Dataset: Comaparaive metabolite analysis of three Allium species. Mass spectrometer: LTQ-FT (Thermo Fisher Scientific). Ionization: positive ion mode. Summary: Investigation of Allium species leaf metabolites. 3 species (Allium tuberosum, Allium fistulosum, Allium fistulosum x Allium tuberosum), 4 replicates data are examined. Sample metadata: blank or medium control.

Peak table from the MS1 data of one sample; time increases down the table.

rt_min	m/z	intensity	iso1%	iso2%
18.30	305.003	1.2e4	-	-
18.32	613.932	3.0e4	-	-
18.32	224.186	2.1e4	-	-
18.35	702.212	1.2e4	-	-
18.38	818.411	1.6e4	-	-
18.41	308.995	1.6e4	-	-
18.43	227.983	2.9e4	-	-
18.49	610.293	2.2e4	-	-
18.49	198.185	1.8e4	-	-
18.52	195.087	2.3e4	-	-
18.55	274.006	5.1e4	-	-
18.55	142.098	3.5e4	-	-
18.55	540.946	2.9e4	-	-
18.58	199.988	1.8e4	-	-
18.60	142.097	4.1e4	-	-
18.60	558.919	2.6e4	-	-
18.60	419.190	1.8e4	-	-
18.60	531.944	1.1e4	-	-
18.63	266.233	4.0e4	-	-
18.63	236.184	3.8e4	-	-
18.63	812.418	1.5e4	-	-
18.66	302.020	4.5e4	-	-
18.66	386.006	8.0e3	-	-
18.69	223.015	1.3e4	-	-
18.71	266.232	5.1e4	-	-
18.74	208.082	1.3e4	-	-
18.77	578.310	1.4e4	-	-
18.79	195.087	2.8e4	-	-
18.79	629.192	2.2e4	-	-
18.79	315.093	1.3e4	-	-
18.79	267.236	8.6e3	-	-
18.79	224.007	8.6e3	-	-
18.82	811.876	6.1e3	-	-
18.85	142.098	3.3e4	-	-
18.85	249.206	3.0e4	-	-
18.85	555.174	1.8e4	-	-
18.88	227.983	3.5e4	-	-
18.91	236.114	1.2e4	-	-
18.94	380.036	7.7e3	-	-
18.94	427.032	7.5e3	-	-
18.96	266.233	3.9e4	-	-
18.96	630.190	1.6e4	-	-
18.96	1118.644	7.2e3	-	-
18.99	702.211	1.3e4	-	-
19.02	810.948	9.3e3	-	-
19.05	613.597	2.8e4	-	-
19.05	223.520	1.0e4	-	-
19.08	610.302	1.2e4	-	-
19.08	305.003	1.2e4	-	-
19.08	609.238	7.7e3	-	-
19.10	531.945	1.3e4	-	-
19.13	818.911	1.2e4	-	-
19.16	274.006	4.7e4	-	-
19.16	142.097	3.9e4	-	-
19.19	540.611	3.3e4	-	-
19.19	380.023	1.5e4	-	-
19.21	388.011	1.3e4	-	-
19.21	333.103	1.1e4	-	-
19.21	190.071	1.1e4	-	-
19.24	274.006	4.1e4	-	-
19.24	394.347	1.0e4	-	-
19.27	419.190	1.7e4	-	-
19.27	429.038	1.0e4	-	-
19.30	302.020	4.8e4	-	-
19.30	308.269	1.1e4	-	-
19.33	582.206	7.3e3	-	-
19.35	142.098	3.2e4	-	-
19.38	556.172	1.5e4	-	-
19.41	612.288	1.1e4	-	-
19.44	1103.697	1.6e4	-	-
19.46	142.097	4.3e4	-	-
19.46	379.042	9.8e3	-	-
19.49	810.344	1.0e4	-	-
19.52	812.417	2.1e4	-	-
19.52	538.148	1.5e4	-	-
19.52	614.265	1.1e4	-	-
19.55	630.190	1.1e4	-	-
19.55	378.043	9.5e3	-	-
19.57	249.206	2.4e4	-	-
19.60	379.038	5.0e4	-	-
19.60	609.239	7.0e3	-	-
19.63	195.087	2.7e4	-	-
19.68	377.041	4.3e4	-	-
19.68	378.029	1.2e4	-	-
19.68	236.114	8.1e3	-	-
19.71	610.294	2.0e4	-	-
19.74	539.145	6.7e3	-	-
19.77	142.097	4.2e4	-	-
19.77	236.184	3.9e4	-	-
19.77	195.087	2.0e4	-	-
19.80	266.232	4.5e4	31	-
19.80	249.206	2.7e4	-	-
19.80	818.409	2.0e4	-	-
19.80	419.190	1.2e4	-	-
19.86	308.995	1.4e4	-	-
19.86	324.069	1.3e4	-	-
19.88	195.088	2.2e4	-	-
19.88	629.192	1.5e4	-	-
19.91	380.036	1.1e4	-	-
19.94	307.998	2.1e4	-	-
19.94	1118.756	9.4e3	-	-
19.94	222.016	9.3e3	-	-
20.00	526.966	2.4e4	-	-
20.00	818.912	1.4e4	-	-
20.00	578.311	1.3e4	-	-
20.00	810.345	1.0e4	-	-
20.00	427.048	8.1e3	-	-
20.03	460.033	4.3e4	-	-
20.03	378.025	1.7e4	-	-
20.03	1103.699	1.4e4	-	-
20.05	195.088	2.5e4	-	-
20.05	333.103	1.5e4	-	-
20.05	384.019	1.4e4	-	-
20.08	282.101	4.0e4	-	-
20.08	376.029	2.1e4	-	-
20.08	534.052	2.0e4	-	-
20.08	625.274	1.2e4	-	-
20.11	315.093	4.6e4	-	-
20.11	431.080	1.7e4	-	-
20.11	306.995	1.1e4	-	-
20.11	386.009	8.9e3	-	-
20.14	610.260	1.7e4	-	-
20.14	702.212	1.0e4	-	-
20.16	307.001	1.4e4	-	-
20.16	308.269	1.1e4	-	-
20.16	389.111	1.1e4	-	-
20.25	142.098	3.5e4	-	-
20.30	302.020	5.1e4	-	-
20.30	142.097	4.4e4	-	-
20.30	812.417	1.5e4	-	-
20.33	274.006	2.3e4	-	-
20.33	614.266	1.5e4	-	-
20.35	386.019	1.5e4	-	-
20.41	432.020	3.6e4	-	-
20.41	810.891	1.9e4	-	-
20.41	378.042	9.1e3	-	-
20.43	358.061	8.7e3	-	-
20.46	381.016	1.5e4	-	-
20.49	282.100	3.5e4	-	-
20.52	266.232	4.6e4	-	-
20.52	386.009	1.0e4	-	-
20.55	195.088	2.6e4	-	-
20.55	578.309	1.1e4	-	-
20.57	223.064	2.3e4	-	-
20.57	190.071	1.8e4	-	-
20.61	463.130	2.1e4	-	-
20.61	382.029	1.6e4	-	-
20.64	308.002	1.5e4	-	-
20.64	387.018	1.5e4	-	-
20.64	389.111	1.1e4	-	-
20.66	534.052	2.2e4	-	-
20.66	243.071	1.7e4	-	-
20.66	461.033	1.6e4	-	-
20.66	306.994	1.2e4	-	-
20.69	315.093	5.1e4	30	-
20.69	818.411	1.8e4	-	-
20.69	223.015	1.5e4	-	-
20.69	241.070	1.1e4	-	-
20.69	811.451	1.0e4	-	-
20.72	431.080	1.9e4	-	-
20.72	242.074	1.4e4	-	-
20.74	249.206	2.7e4	-	-
20.77	613.932	2.3e4	-	-
20.80	610.294	1.9e4	-	-
20.80	538.147	1.0e4	-	-
20.82	609.309	1.2e4	-	-
20.82	302.023	6.3e3	-	-
20.85	182.985	1.5e4	-	-
20.88	142.097	4.8e4	-	-
20.88	249.206	3.4e4	-	-
20.88	198.185	1.5e4	-	-
20.93	377.041	3.8e4	-	-
20.93	294.264	1.9e4	-	-
20.96	625.274	1.2e4	-	-
20.96	235.173	7.2e3	-	-
21.01	222.016	1.6e4	-	-
21.01	556.172	1.4e4	-	-
21.01	610.303	1.1e4	-	-
21.16	380.023	9.6e3	-	-
21.16	810.344	9.0e3	-	-
21.19	266.232	4.4e4	-	-
21.19	142.098	3.9e4	-	-
21.19	540.946	2.7e4	-	-
21.19	406.923	2.1e4	-	-
21.19	333.103	2.0e4	-	-
21.19	629.192	1.5e4	-	-
21.19	376.045	1.4e4	-	-
21.22	223.015	1.3e4	-	-
21.24	305.003	1.5e4	-	-
21.24	538.148	1.0e4	-	-
21.24	609.073	7.0e3	-	-
21.27	610.293	2.4e4	-	-
21.27	182.985	1.2e4	-	-
21.30	302.020	4.7e4	-	-
21.30	227.983	1.8e4	-	-
21.30	378.043	9.7e3	-	-
21.39	578.310	1.7e4	-	-
21.39	630.190	1.4e4	-	-
21.39	384.019	1.3e4	-	-
21.42	236.184	4.0e4	-	-
21.42	386.005	1.3e4	-	-
21.42	378.029	1.1e4	-	-
21.45	142.097	4.4e4	-	-
21.45	811.451	8.2e3	-	-
21.51	531.944	1.6e4	-	-
21.51	419.441	1.5e4	-	-
21.51	359.058	7.8e3	-	-
21.54	249.207	2.3e4	-	-
21.54	610.303	1.5e4	-	-
21.54	243.071	1.3e4	-	-
21.54	222.016	9.1e3	-	-
21.57	142.098	2.9e4	-	-
21.57	315.093	2.9e4	-	-
21.57	224.185	2.1e4	-	-
21.57	811.890	1.0e4	-	-
21.57	609.120	8.1e3	-	-
21.60	381.035	2.2e4	-	-
21.60	613.933	1.7e4	-	-
21.60	357.066	7.2e3	-	-
21.63	308.996	1.1e4	-	-
21.66	629.192	1.7e4	-	-
21.69	302.022	1.1e4	-	-
21.72	302.020	4.6e4	-	-
21.72	818.411	1.9e4	-	-
21.81	810.341	8.6e3	-	-
21.84	242.074	1.4e4	-	-
21.84	538.147	1.4e4	-	-
21.84	429.038	1.4e4	-	-
21.84	308.269	1.2e4	-	-
21.87	315.093	3.1e4	-	-
21.87	142.098	2.6e4	-	-
21.87	427.047	1.5e4	-	-
21.90	249.206	2.7e4	-	-
21.93	612.288	1.1e4	-	-
21.93	378.043	8.9e3	-	-
21.96	610.261	1.6e4	-	-
21.96	190.072	1.3e4	-	-
21.96	610.302	1.2e4	-	-
21.99	381.035	1.9e4	-	-
21.99	267.236	1.1e4	-	-
21.99	309.998	8.6e3	-	-
21.99	702.212	7.2e3	-	-
22.02	243.071	1.7e4	-	-
22.02	629.194	1.7e4	-	-
22.05	282.101	3.5e4	-	-
22.13	242.073	1.4e4	-	-
22.13	630.190	1.0e4	-	-
22.16	556.171	1.2e4	-	-
22.22	382.029	1.9e4	-	-
22.25	526.966	2.8e4	-	-
22.25	308.002	1.6e4	-	-
22.25	860.375	1.2e4	-	-
22.28	182.985	1.3e4	-	-
22.31	1495.664	1.8e4	-	-
22.34	379.038	5.1e4	-	-
22.34	419.190	2.2e4	-	-
22.34	225.015	7.2e3	-	-
22.37	142.097	4.5e4	-	-
22.37	470.357	2.4e4	-	-
22.37	208.082	2.3e4	-	-
22.37	306.995	8.5e3	-	-
22.37	611.319	7.1e3	-	-
22.37	267.236	7.1e3	-	-
22.39	387.014	3.3e4	-	-
22.39	1147.754	1.3e4	-	-
22.39	541.280	1.2e4	-	-
22.39	427.047	9.8e3	-	-
22.45	555.174	1.2e4	-	-
22.45	433.020	1.2e4	-	-
22.50	208.082	2.6e4	-	-
22.50	388.011	2.0e4	-	-
22.50	242.073	1.9e4	-	-
22.56	142.097	5.0e4	-	-
22.56	283.100	1.4e4	-	-
22.59	223.064	3.5e4	-	-
22.59	249.206	3.4e4	-	-
22.59	558.584	3.3e4	95	-
22.59	610.294	2.1e4	-	-
22.62	460.033	5.2e4	-	-
22.62	431.080	2.8e4	-	-
22.62	190.071	2.7e4	-	-
22.62	384.019	1.3e4	-	-
22.62	316.096	1.2e4	-	-
22.62	380.036	1.1e4	-	-
22.64	333.103	3.0e4	-	-
22.64	241.070	1.8e4	-	-
22.64	629.193	1.2e4	-	-
22.64	427.031	1.0e4	-	-
22.67	534.052	2.9e4	-	-
22.67	358.060	1.3e4	-	-
22.70	461.033	1.9e4	-	-
22.70	308.269	1.1e4	-	-
22.70	1103.699	1.1e4	-	-
22.72	1146.749	2.1e4	-	-
22.72	378.029	1.3e4	-	-
22.75	266.232	4.4e4	-	-
22.75	223.015	1.5e4	-	-
22.75	394.360	1.5e4	-	-
22.78	613.932	3.2e4	-	-
22.78	389.111	2.1e4	-	-
22.81	142.097	4.6e4	-	-
22.81	236.164	1.8e4	-	-
22.81	264.090	1.7e4	-	-
22.86	387.014	3.9e4	-	-
22.86	376.045	1.4e4	-	-
22.89	386.019	1.7e4	-	-
22.89	380.023	9.8e3	-	-
22.92	810.895	4.1e4	-	-
22.92	428.041	3.1e4	-	-
22.92	223.015	1.6e4	-	-
22.92	609.238	9.5e3	-	-
22.95	559.253	1.7e4	-	-
22.95	818.912	1.1e4	-	-
22.98	406.923	1.9e4	-	-
22.98	480.157	1.7e4	-	-
22.98	555.174	1.5e4	-	-
22.98	810.845	1.1e4	-	-
22.98	225.015	9.8e3	-	-
22.98	266.235	8.7e3	-	-
23.00	142.097	4.6e4	-	-
23.00	236.164	1.7e4	-	-
23.03	1120.726	1.7e4	-	-
23.03	1123.676	1.2e4	-	-
23.06	377.041	4.5e4	-	-
23.09	812.417	2.9e4	-	-
23.12	227.982	1.7e4	-	-
23.14	552.062	2.4e4	-	-
23.14	198.185	1.3e4	-	-
23.17	382.029	1.5e4	-	-
23.17	142.098	1.1e4	-	-
23.20	540.611	2.9e4	-	-
23.20	378.025	1.8e4	-	-
23.20	810.344	1.0e4	-	-
23.23	243.071	1.7e4	-	-
23.23	182.985	1.4e4	-	-
23.23	380.022	9.4e3	-	-
23.31	379.030	1.2e4	-	-
23.31	386.006	1.2e4	-	-
23.34	610.302	1.1e4	-	-
23.34	1119.688	1.1e4	-	-
23.37	195.088	2.7e4	-	-
23.43	382.029	1.9e4	-	-
23.43	559.252	1.7e4	-	-
23.45	612.166	9.0e3	-	-
23.48	302.020	4.4e4	-	-
23.48	249.206	3.4e4	-	-
23.48	223.015	1.8e4	-	-
23.48	810.844	1.0e4	-	-
23.58	227.983	1.5e4	-	-
23.58	630.189	1.3e4	-	-
23.63	182.985	1.6e4	-	-
23.63	810.345	9.5e3	-	-
23.63	609.238	8.6e3	-	-
23.66	818.913	1.8e4	-	-
23.66	470.357	1.8e4	-	-
23.66	236.186	9.6e3	-	-
23.72	142.097	4.6e4	-	-
23.76	359.058	1.1e4	-	-
23.76	427.047	9.6e3	-	-
23.78	419.190	2.0e4	-	-
23.78	811.450	8.3e3	-	-
23.84	223.064	2.5e4	-	-
23.84	223.015	1.7e4	-	-
23.84	1495.665	1.6e4	-	-
23.84	376.045	1.3e4	-	-
23.87	190.071	2.0e4	-	-
23.93	1103.700	1.6e4	-	-
23.96	559.253	1.3e4	-	-
23.99	142.097	4.4e4	-	-
23.99	526.966	2.4e4	-	-
24.02	384.019	1.4e4	-	-
24.02	225.015	9.6e3	-	-
24.05	1146.751	1.9e4	-	-
24.07	629.192	1.4e4	-	-
24.10	1123.674	1.3e4	-	-
24.13	540.946	2.6e4	-	-
24.13	242.074	2.2e4	-	-
24.16	531.944	1.0e4	-	-
24.19	142.098	3.7e4	-	-
24.21	195.088	2.2e4	-	-
24.24	1147.752	1.1e4	-	-
24.27	227.983	1.1e4	-	-
24.30	380.036	9.8e3	-	-
24.33	610.294	2.4e4	-	-
24.33	222.016	1.6e4	-	-
24.33	628.212	1.3e4	-	-
24.37	610.302	1.4e4	-	-
24.37	386.005	1.2e4	-	-
24.39	810.344	1.3e4	-	-
24.42	306.993	9.4e3	-	-
24.51	224.014	2.1e4	-	-
24.51	429.038	1.6e4	-	-
24.51	378.029	1.4e4	-	-
24.54	142.097	4.4e4	-	-
24.54	190.071	2.2e4	-	-
24.54	538.148	1.3e4	-	-
24.57	614.265	1.3e4	-	-
24.57	612.286	1.0e4	-	-
24.60	386.008	7.4e3	-	-
24.63	142.097	4.4e4	-	-
